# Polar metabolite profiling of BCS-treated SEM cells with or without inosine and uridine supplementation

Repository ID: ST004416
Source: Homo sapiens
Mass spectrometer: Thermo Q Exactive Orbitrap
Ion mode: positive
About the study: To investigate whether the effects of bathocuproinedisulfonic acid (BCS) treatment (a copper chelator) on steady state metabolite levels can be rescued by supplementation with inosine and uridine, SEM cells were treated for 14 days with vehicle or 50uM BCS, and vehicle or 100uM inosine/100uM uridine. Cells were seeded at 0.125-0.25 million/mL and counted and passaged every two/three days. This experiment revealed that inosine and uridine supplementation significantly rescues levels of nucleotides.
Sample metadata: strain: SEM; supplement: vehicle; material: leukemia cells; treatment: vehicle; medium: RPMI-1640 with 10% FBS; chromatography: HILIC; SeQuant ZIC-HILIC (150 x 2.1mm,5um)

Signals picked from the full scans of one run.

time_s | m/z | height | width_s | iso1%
124 | 542.336 | 2.0e6 | 25 | -
124 | 772.619 | 1.9e6 | 23 | -
124 | 378.968 | 1.8e6 | 16 | -
124 | 490.330 | 1.8e6 | 21 | 50
124 | 701.555 | 1.7e6 | 22 | -
124 | 795.607 | 1.6e6 | 25 | -
124 | 825.487 | 1.6e6 | 16 | -
124 | 813.681 | 1.5e6 | 19 | 55
124 | 718.537 | 1.4e6 | 21 | -
124 | 513.654 | 1.4e6 | 16 | -
124 | 509.312 | 1.3e6 | 16 | 62
124 | 766.572 | 1.2e6 | 24 | 40
124 | 792.554 | 1.1e6 | 21 | -
124 | 869.513 | 9.7e5 | 17 | 84
124 | 647.411 | 9.7e5 | 22 | -
124 | 956.561 | 8.4e5 | 17 | -
125 | 376.259 | 6.5e6 | 19 | 21
125 | 312.326 | 1.8e6 | 21 | -
125 | 673.912 | 1.0e6 | 17 | -
125 | 472.062 | 1.0e6 | 29 | -
125 | 400.253 | 1.0e6 | 22 | -
126 | 716.433 | 7.8e6 | 21 | 74
126 | 465.285 | 3.0e6 | 20 | 55
126 | 487.299 | 2.1e6 | 20 | 60
126 | 557.011 | 1.7e6 | 23 | -
126 | 912.535 | 1.2e6 | 17 | -
126 | 329.005 | 1.2e6 | 25 | -
126 | 667.443 | 8.6e5 | 26 | -
127 | 694.420 | 9.6e6 | 22 | 69
127 | 672.910 | 7.3e6 | 22 | 47
127 | 421.259 | 5.0e6 | 17 | 43
127 | 443.272 | 4.4e6 | 18 | 33
127 | 824.484 | 3.9e6 | 17 | -
127 | 524.371 | 2.7e6 | 21 | 29
127 | 498.310 | 2.4e6 | 24 | 108
127 | 781.460 | 2.2e6 | 17 | -
127 | 496.339 | 1.7e6 | 18 | -
127 | 559.701 | 1.1e6 | 23 | -
127 | 522.356 | 8.9e5 | 21 | -
127 | 717.938 | 8.7e5 | 22 | -
